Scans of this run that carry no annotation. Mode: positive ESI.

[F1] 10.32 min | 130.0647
mz,intensity
112.1285,25
103.0663,5
102.1103,23
101.0849,8
98.1071,9
97.0618,2
87.0764,27
86.0326,11
85.0876,9
84.1158,100
74.0876,44

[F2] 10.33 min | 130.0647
mz,intensity
128.1408,1
112.0480,16
102.1282,35
101.1327,5
100.0608,2
99.0765,8
98.0887,12
97.0493,1
86.9992,25
85.0944,7
84.1087,100
74.0843,55
70.0894,2
56.0649,3

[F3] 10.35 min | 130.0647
mz,intensity
116.0195,1
102.1088,57
101.0705,9
99.1083,10
91.0920,4
87.0012,76
86.1159,26
74.0890,100

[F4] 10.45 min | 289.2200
mz,intensity
230.1671,44
229.2037,100
145.1454,1
144.1705,3
128.1619,5
127.1422,18
86.0559,5
85.0779,44

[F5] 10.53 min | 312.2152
mz,intensity
294.2084,4
280.2663,3
253.1863,100
169.1416,8
157.0174,13
151.1404,79
144.1744,6
135.1490,2
133.0964,66
123.1139,13
107.1191,9
105.0946,10
103.0853,2
91.1284,5

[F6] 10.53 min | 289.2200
mz,intensity
271.2154,5
261.2653,1
257.1013,2
230.1975,100
229.1999,31
212.1259,1
145.1278,2
144.0746,2
128.1609,11
127.1222,10
86.0432,11
85.0625,32

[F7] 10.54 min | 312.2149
mz,intensity
294.2666,3
280.2513,3
253.1695,100
217.1206,2
169.0810,8
157.0283,13
151.1053,78
144.0823,6
133.0995,66
123.1158,12
109.1126,18
107.1022,9
105.1215,8
91.0716,5

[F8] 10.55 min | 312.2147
mz,intensity
294.2381,6
281.1503,3
280.2422,3
253.1758,100
169.1237,8
157.0413,16
151.1249,82
144.1002,8
135.0952,3
133.0972,74
123.1325,14
109.1221,17
105.1046,10
91.0762,7

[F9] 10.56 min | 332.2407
mz,intensity
315.2467,8
314.3244,7
313.2542,3
287.3281,3
273.2599,96
255.2266,100
204.1969,3
171.1468,24
153.1321,69
145.0666,82
144.1393,8
135.1543,25
107.1465,4
103.0826,8

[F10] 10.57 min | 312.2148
mz,intensity
294.2695,3
280.2469,4
267.1913,2
253.2025,100
217.2732,2
211.0765,2
157.1327,14
151.1176,72
144.1257,6
135.1380,1
133.1077,64
123.1641,16
109.1180,20
105.1282,11

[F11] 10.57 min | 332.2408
mz,intensity
315.2758,8
314.3276,6
301.0992,3
273.2531,97
272.2740,3
255.2210,100
204.0858,3
171.1282,24
153.1350,69
145.0985,91
144.1573,9
135.1539,25
107.1143,4
103.0900,8

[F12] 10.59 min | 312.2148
mz,intensity
294.2030,3
280.3190,4
267.1698,4
253.2387,100
211.1864,2
169.1623,6
157.0536,13
151.1343,76
135.1671,2
133.1389,58
123.1514,14
109.1394,24
107.1185,8
105.1360,8

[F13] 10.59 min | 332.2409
mz,intensity
315.2068,5
314.3040,6
301.2029,5
287.1959,3
273.1960,99
255.1958,100
204.0785,3
171.1039,22
153.1263,60
145.0349,88
144.1728,11
135.1544,24
107.1216,5
103.1096,8

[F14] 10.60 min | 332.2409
mz,intensity
316.3234,2
315.3458,6
314.3675,9
301.3252,3
300.3198,3
273.2238,100
255.2031,95
204.2306,5
153.1595,67
145.0674,80
144.1277,11
135.1355,24
107.1379,3
103.0805,8

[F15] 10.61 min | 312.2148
mz,intensity
294.2158,5
280.2674,7
267.1397,7
253.1906,100
169.0607,5
157.0129,7
151.0824,58
144.0620,6
133.0835,45
123.1415,14
109.1228,28
107.1096,6
105.0892,6
91.0569,3

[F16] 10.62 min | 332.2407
mz,intensity
316.2426,7
315.2864,5
314.2776,12
300.2069,3
288.2359,3
286.2620,3
273.2797,96
255.2308,100
171.1089,26
153.1495,68
145.0813,86
144.1303,12
135.1209,21
103.0909,7

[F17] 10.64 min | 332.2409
mz,intensity
316.3056,10
315.3110,6
314.3017,14
301.3083,8
300.2674,6
273.2696,100
255.2505,98
204.1346,5
171.1782,21
153.1796,67
145.1054,87
144.1151,12
135.1482,23
103.1128,8

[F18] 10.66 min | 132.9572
mz,intensity
115.1216,2
105.0988,100
101.0026,52
91.0633,5
90.0377,2
88.9526,58
88.0324,7
87.0651,5
86.1083,5

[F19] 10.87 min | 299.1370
mz,intensity
284.1947,28
282.2104,18
281.2226,7
272.2128,10
271.2242,100
257.2263,12
256.2045,6
255.2302,10
254.2157,17
240.1997,16
239.1846,12
238.2205,8
226.1969,9
211.1432,5

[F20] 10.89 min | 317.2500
mz,intensity
258.2368,30
257.2510,100
156.1617,5
155.1673,20
144.1310,2
95.1174,2

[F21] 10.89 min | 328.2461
mz,intensity
310.3568,2
285.2441,1
269.2870,100
185.1634,2
167.1819,19
149.1738,13
144.1506,1
107.1146,1

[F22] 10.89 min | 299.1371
mz,intensity
284.2005,26
282.2075,15
281.2100,7
272.2076,9
271.2262,100
257.2163,13
256.1836,6
255.2206,14
254.2074,19
240.1933,17
239.1978,14
238.1699,7
226.1735,10
198.1298,5

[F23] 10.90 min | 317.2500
mz,intensity
258.2475,47
257.2525,100
156.1730,7
155.1640,21
144.1499,2

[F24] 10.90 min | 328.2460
mz,intensity
310.3251,2
269.2327,100
185.1654,4
167.1762,18
149.1671,12
144.1685,2
107.1273,1

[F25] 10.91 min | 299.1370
mz,intensity
284.2364,31
282.2192,17
281.2609,8
272.2059,10
271.2334,100
257.2370,16
256.2133,8
255.2241,15
254.2143,17
240.2032,20
239.2092,15
238.2139,7
226.1886,11
225.1721,6

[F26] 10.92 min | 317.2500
mz,intensity
258.2389,71
257.2324,100
156.1398,9
155.1324,22
144.1596,3
95.1281,1

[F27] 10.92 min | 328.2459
mz,intensity
310.3218,2
300.1581,2
296.2953,1
283.2898,1
269.2395,100
185.1677,3
167.1562,21
149.1298,11
144.1207,2
107.1199,2

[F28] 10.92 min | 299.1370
mz,intensity
284.1501,26
282.1515,16
281.2051,12
272.1810,11
271.1965,100
257.1568,18
256.1642,7
255.1957,20
254.1900,13
240.1439,23
239.1575,20
238.1630,7
226.1271,15
212.1738,8

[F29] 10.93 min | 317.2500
mz,intensity
258.2152,58
257.2209,100
156.1554,7
155.1668,21
144.1193,3
95.1111,2

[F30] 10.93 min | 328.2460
mz,intensity
311.2192,1
310.3583,3
285.2939,1
269.2819,100
185.2036,3
167.1905,20
149.1497,10
144.1311,1
121.1225,1

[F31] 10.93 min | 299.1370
mz,intensity
284.1738,27
282.1801,16
281.2240,14
272.1564,14
271.1726,100
257.1872,22
255.2051,25
254.2029,13
240.1551,29
239.1486,24
227.1207,8
226.1154,19
225.1064,10
212.1584,10

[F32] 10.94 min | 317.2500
mz,intensity
299.1908,2
271.3133,2
258.8846,3
258.2505,79
257.2821,100
156.1955,11
155.1846,23

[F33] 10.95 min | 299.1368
mz,intensity
284.1891,28
282.2069,16
281.2352,17
272.1962,14
271.2128,100
257.1840,26
255.2061,27
254.1863,15
240.1879,31
239.1752,27
227.1368,10
226.1417,22
225.1694,11
212.1561,13

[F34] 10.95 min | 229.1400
mz,intensity
212.1829,4
211.0971,100
201.1543,6
197.0888,11
194.1314,3
193.0703,12
187.1258,6
183.1253,5
169.1194,15
147.0652,33
145.1008,4
129.0754,29
111.1254,5
83.0908,4

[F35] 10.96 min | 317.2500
mz,intensity
299.2717,3
271.1782,2
258.9188,2
258.2750,86
257.2751,100
156.1978,11

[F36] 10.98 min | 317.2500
mz,intensity
300.2480,1
299.2003,13
289.2235,2
285.0858,2
271.0834,11
259.1917,2
258.2453,99
257.2115,100
173.1943,1
156.1139,14
155.1498,23
145.0977,1
144.1596,4
95.0768,2

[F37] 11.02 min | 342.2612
mz,intensity
324.2745,3
310.3327,3
283.9220,3
283.2793,100
282.2708,2
227.1812,1
213.1564,1
199.1713,2
181.1613,32
163.1515,23
157.0265,5
144.1491,2
111.1246,1
99.0732,4

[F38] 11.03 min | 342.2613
mz,intensity
283.2841,100
227.2593,2
213.1666,1
199.1866,3
181.1707,31
163.1712,27
157.0864,5
144.1418,2
121.1413,3
107.1196,2

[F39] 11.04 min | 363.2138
mz,intensity
345.3327,56
327.3207,100
309.3422,63
299.3348,6
297.3318,20
291.3186,17
281.2966,16
279.2862,8
269.3058,14
267.3103,24
251.2706,7
249.2732,8
241.2662,9
121.1322,10

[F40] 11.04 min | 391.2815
mz,intensity
374.2259,6
373.3151,12
363.2602,5
359.3733,6
355.4356,2
347.2251,2
346.2790,2
279.2234,65
276.2670,3
275.1319,4
261.2179,7
167.1156,22
149.0255,100
113.1520,6

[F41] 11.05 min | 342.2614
mz,intensity
283.3007,100
227.1995,1
199.1575,3
181.1994,31
163.1914,27
157.0787,4
144.1419,2
121.1296,3
107.1439,2

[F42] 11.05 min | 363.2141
mz,intensity
363.2087,11
345.3445,54
327.3476,100
309.3372,58
297.2918,22
291.3033,16
281.2765,16
279.2848,8
269.3060,13
267.2487,29
251.2487,9
249.2829,8
241.2695,8
121.1464,10

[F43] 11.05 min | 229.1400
mz,intensity
214.0517,7
212.1918,9
211.1285,100
201.0971,12
197.1310,8
194.1086,5
193.1423,12
187.0951,15
185.0617,5
183.1849,7
173.0953,7
147.0668,40
129.0457,33
111.1133,7

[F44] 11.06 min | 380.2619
mz,intensity
362.2835,5
361.2901,3
336.2459,2
297.0976,4
280.1599,100
279.2051,70
210.0421,70
209.1285,7
183.0115,4
181.0070,4
167.9933,2
167.0215,66
138.9893,15
120.9784,5

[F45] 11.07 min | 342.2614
mz,intensity
310.2990,1
283.2837,100
199.0983,3
181.1758,33
163.1451,23
157.0714,5
144.1487,3
121.1525,3
107.1340,2

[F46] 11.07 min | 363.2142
mz,intensity
345.2860,59
327.2707,100
315.3179,8
309.2944,61
297.2635,20
291.2772,18
281.2782,15
279.2893,7
269.2122,15
267.2668,28
251.2451,7
249.2474,7
241.1902,7
121.1079,11

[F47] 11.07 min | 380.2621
mz,intensity
362.2725,4
336.3008,2
297.2273,3
280.2155,63
279.1894,44
210.0592,100
209.1009,18
183.0317,3
181.0627,8
167.0281,46
153.0382,4
138.9985,12
135.1043,2
121.0184,4

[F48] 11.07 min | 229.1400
mz,intensity
214.2646,4
212.0782,6
211.1304,100
201.0552,11
197.0690,9
194.1662,7
193.1808,13
187.1276,14
185.1269,3
183.1904,4
147.0224,46
141.1643,6
129.0506,37
111.0657,5

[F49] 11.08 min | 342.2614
mz,intensity
324.1979,1
283.2731,100
199.1420,3
181.1796,26
163.1748,21
157.1172,3
144.1308,3
111.0879,1
107.1132,1

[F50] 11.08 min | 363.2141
mz,intensity
345.3347,57
327.3082,100
315.3099,8
309.2813,61
297.2836,22
291.2653,17
281.2610,16
279.2556,7
269.2800,15
267.2578,27
251.2566,8
249.2525,9
241.2154,7
121.1291,10

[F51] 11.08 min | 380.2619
mz,intensity
362.3556,2
336.2825,2
297.1900,1
280.1923,30
279.1881,20
210.0719,100
209.0604,20
183.0151,2
181.0195,9
167.0190,22
153.0670,4
139.0065,8
135.0190,2
121.0666,3

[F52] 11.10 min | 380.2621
mz,intensity
362.2953,1
336.2661,2
280.2255,17
279.1862,11
211.0675,1
210.0498,100
209.0751,21
183.1053,1
181.0488,10
167.0270,15
153.0506,5
138.9856,6
135.0249,2
121.0210,2

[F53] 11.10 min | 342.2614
mz,intensity
324.3526,2
283.2704,100
199.1245,3
181.1940,24
163.1796,14
157.0531,2
144.1594,3
121.1367,2
111.1456,1

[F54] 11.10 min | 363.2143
mz,intensity
345.2764,59
327.2908,100
315.2490,8
309.2840,58
300.3714,17
297.2726,19
291.2806,17
281.2618,15
269.2513,14
267.2287,27
251.1889,7
249.2779,8
241.2350,9
121.1002,10

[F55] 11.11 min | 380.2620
mz,intensity
336.3222,3
280.2055,10
279.2139,7
210.9549,2
210.0725,100
209.1012,23
181.0343,10
167.0351,11
153.0157,6
139.0072,6
135.0078,2
120.9901,2

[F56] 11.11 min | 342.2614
mz,intensity
324.2034,2
283.2723,100
199.2418,2
181.1562,20
163.1548,11
157.0406,2
121.1149,1

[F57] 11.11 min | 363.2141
mz,intensity
345.2631,60
327.2621,100
309.2516,59
300.3709,21
297.2468,22
291.2308,16
281.2383,14
279.2408,7
269.2099,13
267.2190,29
251.1779,8
249.1905,8
241.1912,9
121.0966,11

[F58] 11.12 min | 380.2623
mz,intensity
336.3035,3
280.2240,7
279.2155,4
211.0210,2
210.0723,100
209.1226,21
181.0319,10
167.0481,8
153.0282,5
139.0135,5
135.0132,2
120.9892,2

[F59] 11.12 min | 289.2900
mz,intensity
107.1308,12
106.1227,100
88.1120,28

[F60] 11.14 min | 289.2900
mz,intensity
271.3685,14
270.3673,21
244.3272,2
107.1269,13
106.1412,100
102.1590,2
89.1343,4
88.1332,25
85.1587,1

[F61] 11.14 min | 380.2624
mz,intensity
362.2971,1
336.2966,2
280.1981,4
279.2395,4
211.0643,3
210.0559,100
209.0962,22
181.0533,10
167.0367,7
153.0225,5
139.0080,5
135.0056,2
121.0160,2

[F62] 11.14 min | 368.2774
mz,intensity
309.3314,14
253.3192,3
239.1670,3
207.2039,37
189.1913,100
165.1894,4
163.1962,8
161.1877,6
157.0927,11
147.1867,12
144.1598,5
137.1642,3
123.1631,11
119.1596,7

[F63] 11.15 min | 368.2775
mz,intensity
309.2938,17
253.1843,4
207.1541,39
189.1358,100
165.1458,5
163.1329,7
161.1185,6
157.0179,11
151.1133,4
147.1100,11
144.1017,4
133.1286,16
123.1324,11
119.1010,7

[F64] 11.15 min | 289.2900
mz,intensity
271.3120,21
270.3345,42
244.2643,2
107.0894,12
106.0889,100
102.1283,4
89.0942,3
88.1206,30

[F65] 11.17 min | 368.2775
mz,intensity
309.2361,16
207.1509,38
189.1255,100
165.1469,5
163.2086,6
161.1245,7
157.0034,9
151.1396,4
147.1146,12
133.0924,15
123.1385,10
121.1099,4
119.1028,7
109.1090,5

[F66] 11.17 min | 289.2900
mz,intensity
272.1709,3
261.1559,1
257.2194,4
217.2668,2
213.2332,2
203.2584,1
202.2526,1
118.1481,2
107.1126,100

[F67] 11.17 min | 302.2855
mz,intensity
285.2612,48
246.2992,18
240.2923,35
228.2380,9
220.1926,4
202.1725,40
201.1693,100
183.1681,22
176.1707,5
173.1706,13
158.1553,6
155.1744,5
132.1223,52
131.1399,10

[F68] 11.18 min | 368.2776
mz,intensity
309.3243,16
207.1823,40
189.1527,100
165.1307,6
163.1638,7
161.1867,6
157.0417,9
147.1219,12
144.1821,6
133.1052,17
123.1059,10
121.0970,5
119.1032,7
109.1188,5

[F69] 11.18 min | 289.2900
mz,intensity
271.3230,77
245.3011,4
107.1385,8
106.1376,100

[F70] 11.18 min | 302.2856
mz,intensity
285.3156,60
246.2975,17
240.3035,11
228.2520,9
220.2282,4
219.2013,4
202.1743,34
201.1798,100
183.1870,22
173.2040,13
155.1728,5
141.1697,4
132.1645,40
104.1430,14

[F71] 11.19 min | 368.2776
mz,intensity
309.3194,19
253.2432,4
207.1857,43
189.1667,100
163.1734,6
161.1669,6
157.0625,12
151.1262,4
147.1208,10
144.1030,5
133.1071,14
123.1597,11
119.1178,8
109.1324,5

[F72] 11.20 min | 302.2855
mz,intensity
285.2436,63
246.2966,19
228.2681,9
220.1955,4
207.2133,4
202.1610,36
201.1860,100
183.1822,23
173.1530,13
155.1421,4
150.1668,4
141.1481,4
132.1289,39
104.1373,13

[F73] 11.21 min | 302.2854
mz,intensity
285.2328,58
246.2784,17
228.2377,9
220.2151,4
219.1715,4
202.1687,38
201.1672,100
183.1701,24
173.1804,14
155.1538,5
141.1191,3
132.1287,41
131.1486,6
104.1147,14

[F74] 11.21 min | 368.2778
mz,intensity
336.1269,5
309.2594,26
207.1457,46
189.1175,100
165.1618,13
163.1312,7
161.1292,7
157.0220,13
147.1382,14
144.1016,5
133.1003,14
123.1308,10
119.0936,7
109.1386,7

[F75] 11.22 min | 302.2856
mz,intensity
285.2782,34
246.2898,18
228.2366,9
202.1588,40
201.1815,100
183.1797,22
176.1484,4
173.1587,12
158.1880,6
150.1286,4
132.1313,54
131.1583,10
104.1075,18
103.1213,7

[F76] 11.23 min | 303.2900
mz,intensity
246.2766,17
228.2498,9
220.2280,5
202.1660,51
201.1922,100
184.2031,5
183.1891,24
176.2101,10
173.2082,15
158.1951,13
155.1945,6
150.1681,7
133.1662,6
132.1598,86

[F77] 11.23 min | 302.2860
mz,intensity
285.2503,21
246.2712,16
228.2408,9
202.1328,41
201.1609,100
183.1553,21
176.1768,8
173.1241,13
158.1559,10
150.1027,6
132.1106,71
131.1131,17
104.1011,24
103.1028,9

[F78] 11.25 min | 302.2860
mz,intensity
285.2917,13
228.2722,10
220.2104,4
202.1906,46
201.2039,100
183.1893,24
176.1678,11
173.1971,12
155.1595,5
150.1506,7
132.1443,96
131.1602,25
104.1366,33
103.1367,14

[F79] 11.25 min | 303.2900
mz,intensity
246.2762,10
228.2301,6
202.1521,37
201.1715,60
184.1840,4
183.1502,15
176.1532,13
173.1614,8
159.1555,4
158.1697,16
150.1225,8
133.0910,9
132.1271,100
104.1419,35

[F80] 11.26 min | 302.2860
mz,intensity
285.2021,6
246.2628,16
228.2436,8
202.1540,36
201.1324,84
183.1340,17
176.1339,12
173.1343,10
158.1334,19
150.0879,9
132.0771,100
131.1177,27
104.0838,36
103.0737,16

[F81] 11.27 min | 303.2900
mz,intensity
246.2527,9
228.2521,5
203.1360,4
202.1530,35
201.1775,54
183.1503,13
176.1517,13
173.1244,7
159.1490,4
158.1492,17
150.1156,9
133.0923,10
132.1096,100
131.1707,30

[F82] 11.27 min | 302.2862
mz,intensity
246.2517,11
228.1953,7
220.1430,3
202.1524,32
201.1234,66
183.1303,14
176.1226,13
173.1314,8
158.1432,16
150.0595,8
132.1013,100
131.0930,27
104.0869,35
103.0859,13

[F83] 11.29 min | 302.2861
mz,intensity
258.2955,3
228.2761,5
220.2224,3
202.1805,30
201.1941,65
183.2064,14
176.2025,14
173.1476,8
158.1934,17
150.1338,8
132.1307,100
131.1440,26
104.1272,33
103.1287,14

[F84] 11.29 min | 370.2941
mz,intensity
311.3051,100
269.2240,3
255.2092,7
241.1446,6
227.1892,6
213.0957,1
209.1973,36
191.1520,31
157.0696,6
153.1020,2
149.1117,3
135.1332,7
121.1194,5
109.1284,2

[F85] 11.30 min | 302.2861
mz,intensity
284.3464,15
246.2383,11
228.1849,8
202.1643,34
201.1463,72
183.1325,14
176.1241,11
173.1193,8
158.1449,16
150.0830,8
132.0927,100
131.0908,25
104.0914,37
103.0771,13

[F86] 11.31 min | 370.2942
mz,intensity
353.2360,1
311.3246,100
269.2691,3
255.2009,6
241.1725,5
227.1494,5
213.1566,1
209.2128,38
191.1798,31
157.0604,6
153.1642,1
149.1695,2
144.1457,2
121.1430,5

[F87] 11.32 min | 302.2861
mz,intensity
285.3268,6
246.2497,17
228.2095,8
202.1263,46
201.1303,89
183.1360,19
176.1357,12
173.1043,11
158.1446,17
150.1211,9
132.1028,100
131.1014,28
104.0984,35
103.1261,13

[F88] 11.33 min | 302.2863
mz,intensity
284.3372,14
246.2739,18
220.2232,6
214.2300,13
202.1712,47
201.1877,100
183.1584,22
176.1827,11
173.1602,11
158.1526,15
150.1253,8
132.1366,97
131.1294,24
104.1238,34

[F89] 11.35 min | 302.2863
mz,intensity
284.2760,11
246.2407,19
228.2393,14
214.1774,13
202.1209,49
201.1344,100
183.1236,23
176.1163,10
173.1168,13
158.1424,13
132.1010,96
131.1074,24
104.0613,33
103.1017,14

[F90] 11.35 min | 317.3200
mz,intensity
298.6843,100
272.4355,4
106.1849,27
102.2088,3

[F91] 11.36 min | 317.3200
mz,intensity
298.6855,100
272.4244,5
254.3938,1
106.1949,15
102.1872,4

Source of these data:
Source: Homo sapiens
MS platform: LTQ Orbitrap Velos (Thermo Scientific)
Study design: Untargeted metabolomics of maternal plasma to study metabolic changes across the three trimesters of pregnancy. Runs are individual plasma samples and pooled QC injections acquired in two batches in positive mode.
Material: maternal plasma
Title: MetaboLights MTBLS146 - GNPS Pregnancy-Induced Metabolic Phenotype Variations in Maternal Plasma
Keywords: Homo sapiens
